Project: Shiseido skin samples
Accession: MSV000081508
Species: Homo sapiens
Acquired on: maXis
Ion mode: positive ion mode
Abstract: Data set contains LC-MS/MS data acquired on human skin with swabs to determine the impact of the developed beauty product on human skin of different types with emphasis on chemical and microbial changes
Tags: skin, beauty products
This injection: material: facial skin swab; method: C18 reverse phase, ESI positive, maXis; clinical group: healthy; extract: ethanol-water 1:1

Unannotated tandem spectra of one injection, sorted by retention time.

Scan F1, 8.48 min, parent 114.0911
113.0708		208
114.0560		104
114.0924		999

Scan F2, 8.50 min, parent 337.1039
111.1138		114
125.0964		135
181.0799		186
207.1391		188
218.8718		176
268.8434		125
296.3217		139
322.3317		168
337.1074		999

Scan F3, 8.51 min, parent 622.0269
103.0732		83
117.0901		159
140.0685		71
173.0819		67
175.1274		85
245.9305		74
395.9656		77
431.2696		92
471.7417		80
485.9621		87
568.7312		75
572.9631		77
620.4589		70
622.0320		999

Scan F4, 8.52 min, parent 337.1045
151.0397		136
221.1151		203
275.1765		112
276.8752		99
289.9892		110
335.0775		153
337.1031		999

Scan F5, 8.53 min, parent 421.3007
127.1451		999
134.0619		289
249.1113		608
352.7907		738
380.1569		521
403.2348		912
419.2655		955

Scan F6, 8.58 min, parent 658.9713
99.0801		419
157.1256		454
175.1336		513
206.1387		331
215.1644		999
242.9160		334
365.2523		422
429.2870		347
545.3619		328
604.4777		334
647.9431		360
650.9418		506
656.4877		334
658.9756		840

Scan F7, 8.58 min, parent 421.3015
231.1723		146
239.1566		117
255.0825		158
264.8354		127
280.9243		127
322.0911		106
329.2199		165
355.9871		204
388.2630		96
393.2673		123
403.3871		137
421.3027		999

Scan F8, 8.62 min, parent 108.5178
108.0824		999

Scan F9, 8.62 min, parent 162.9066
122.1010		999

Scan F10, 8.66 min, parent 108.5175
88.1142		137
88.2839		205
99.5107		811
108.5148		999

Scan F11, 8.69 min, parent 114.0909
114.0628		149
114.0926		999

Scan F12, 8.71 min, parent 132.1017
86.0934		36
91.9568		256
110.0159		395
117.9580		285
118.9659		65
121.0243		256
132.0994		999

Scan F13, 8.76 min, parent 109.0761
99.5094		136
109.0755		999

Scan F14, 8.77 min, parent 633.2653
161.0802		203
173.1759		198
175.1447		223
263.2290		239
276.1064		182
301.2311		272
453.7903		234
493.3496		860
494.3514		999
496.3672		185
541.8385		193
570.8381		282
594.0319		223
631.5104		185

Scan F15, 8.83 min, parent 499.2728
90.9744		59
178.8796		64
218.9707		99
224.8844		65
258.0944		49
284.8170		133
321.2464		37
330.1776		75
351.2034		43
362.9710		64
497.3311		29
499.2755		999

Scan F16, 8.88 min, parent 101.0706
101.0704		999
101.0948		288

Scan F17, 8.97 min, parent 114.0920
111.5144		158
114.0926		999

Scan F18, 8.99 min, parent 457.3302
148.0445		582
190.9044		591
282.3037		608
286.9096		486
290.9599		582
292.1153		574
306.9678		678
367.2009		504
392.2067		712
401.2807		348
413.2908		469
439.2214		322
455.2788		435
455.3097		999

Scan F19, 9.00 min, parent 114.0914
77.9680		32
114.0921		999

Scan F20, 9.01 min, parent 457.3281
113.0583		164
190.9049		100
208.9076		148
240.8836		155
309.2009		120
330.2335		132
402.6852		118
413.7599		118
429.1590		22
431.8839		203
455.3628		92
457.3316		999

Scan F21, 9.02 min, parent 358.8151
163.0770		309
190.9084		999
191.9010		754
192.1281		82
208.8804		340
247.1652		73
249.8645		281
292.1196		218
357.1893		295
357.2548		390

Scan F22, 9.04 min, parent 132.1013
86.0940		205
101.0153		344
110.0156		999
115.9622		276
116.9738		394
117.9578		251
119.9580		226
132.1040		816

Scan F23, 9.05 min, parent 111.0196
84.0416		999

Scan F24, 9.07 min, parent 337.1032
80.9487		51
200.1267		78
227.1384		113
256.2625		70
296.2721		65
321.3161		56
335.1319		53
337.1032		999

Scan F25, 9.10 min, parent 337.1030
249.1163		73
253.0125		64
319.2851		158
319.3155		77
321.1701		31
337.1058		999

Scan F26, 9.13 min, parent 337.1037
87.0408		174
121.0994		142
170.0944		159
232.1362		96
298.8739		103
309.1767		30
335.1150		163
335.2152		112
337.1039		999

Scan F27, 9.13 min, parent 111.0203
108.8797		999

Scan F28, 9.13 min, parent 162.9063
143.9576		914
162.9087		999

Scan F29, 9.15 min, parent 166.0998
124.0885		103
125.0795		106
125.1121		124
142.0804		107
149.0709		170
166.1002		999

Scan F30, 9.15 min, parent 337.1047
136.0502		126
190.8948		164
190.9750		91
200.9977		73
284.0062		22
319.2784		29
335.1894		108
337.1046		999

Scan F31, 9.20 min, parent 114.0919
113.0691		115
114.0676		149
114.0915		999
114.3997		17

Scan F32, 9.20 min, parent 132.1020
86.0961		166
100.0149		247
101.0089		296
108.9348		109
112.0192		290
132.1045		999

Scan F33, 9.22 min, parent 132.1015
86.0954		999
111.0248		342
115.9651		168
116.9757		217
132.0998		806

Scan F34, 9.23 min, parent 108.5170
99.5094		963
108.5177		999

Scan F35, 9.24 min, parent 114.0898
100.0056		327
114.0903		999

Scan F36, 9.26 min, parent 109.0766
98.5704		50
109.0738		999

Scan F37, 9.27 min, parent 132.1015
101.0710		47
111.0191		166
132.0996		999

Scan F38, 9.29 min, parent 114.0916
113.0677		105
114.0917		999

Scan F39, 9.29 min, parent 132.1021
86.0954		908
98.9611		375
111.0195		999
115.9628		687
116.9640		307
119.9574		687
126.9704		303
132.1003		859

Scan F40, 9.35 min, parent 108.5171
108.0602		956
108.0832		999

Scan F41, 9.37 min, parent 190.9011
148.0898		999
151.9426		693
154.9534		846
175.0509		459
185.9739		775

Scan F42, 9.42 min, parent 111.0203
110.0703		999
111.0613		680
111.0936		534
111.1463		32

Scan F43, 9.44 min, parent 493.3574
115.0729		106
158.9709		144
190.8994		137
192.9024		114
244.8411		151
251.0560		88
267.1619		151
323.1339		107
324.1423		114
383.2857		183
473.3695		90
477.2855		147
491.2556		109
493.3600		999

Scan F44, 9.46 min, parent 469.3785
134.9989		95
196.8593		64
235.9828		123
269.1174		57
275.2244		147
287.1759		179
299.0835		69
302.8161		78
338.0968		89
441.7006		71
466.9983		62
467.2493		85
467.3562		49
469.3765		999

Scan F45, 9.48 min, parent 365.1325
193.0842		166
209.0892		226
210.9188		218
242.8488		118
300.9197		226
306.8888		160
346.9875		109
365.1339		999

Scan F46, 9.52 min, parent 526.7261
80.9463		223
158.9610		167
188.9014		153
190.9005		999
191.9000		273
201.9352		102
208.9070		123
227.1954		116
231.1233		63
342.8563		111
343.7629		260
396.8988		144
480.7276		216

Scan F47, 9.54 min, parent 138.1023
137.0711		175
137.1091		190
137.1216		260
138.1038		999

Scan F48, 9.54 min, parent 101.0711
101.0719		999
101.1072		173
101.2954		49

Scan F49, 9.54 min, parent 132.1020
86.0948		704
108.5188		501
109.5141		370
118.5229		276
132.1039		999

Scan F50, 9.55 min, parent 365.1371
304.8807		44
363.2478		213
365.1402		999

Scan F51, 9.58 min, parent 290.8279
90.9789		436
206.8999		400
268.8964		364
289.0791		79
289.1712		999

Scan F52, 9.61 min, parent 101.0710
101.0717		999
101.0920		143
101.1161		143

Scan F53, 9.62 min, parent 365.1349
106.0363		164
110.0604		218
162.0732		164
196.0628		134
200.9741		97
218.9260		113
236.9298		183
333.8154		115
348.9534		130
365.1339		999

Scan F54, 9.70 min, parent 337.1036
222.9819		85
283.0747		149
299.1214		58
313.0203		182
317.2736		33
333.6682		27
335.1844		107
335.2876		98
337.1034		999

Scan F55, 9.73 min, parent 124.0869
123.0933		104
123.9629		19
124.0372		17
124.0865		999

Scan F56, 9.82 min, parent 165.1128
84.0418		718
124.0865		793
124.9659		760
139.9717		999
148.0856		628

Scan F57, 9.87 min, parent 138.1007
80.9484		309
138.1020		999

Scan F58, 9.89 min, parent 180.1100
120.0852		391
122.0934		262
124.0885		267
138.1058		504
139.0827		124
139.1123		588
154.0940		287
161.9697		999

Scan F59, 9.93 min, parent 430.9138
90.9690		231
158.9597		172
184.8894		129
201.0939		104
226.9223		98
226.9505		999
238.1315		201
240.9187		30
368.8745		138
375.2391		148
429.2391		153

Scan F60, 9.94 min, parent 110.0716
109.0760		260
110.0701		999
110.1149		57
110.2283		17
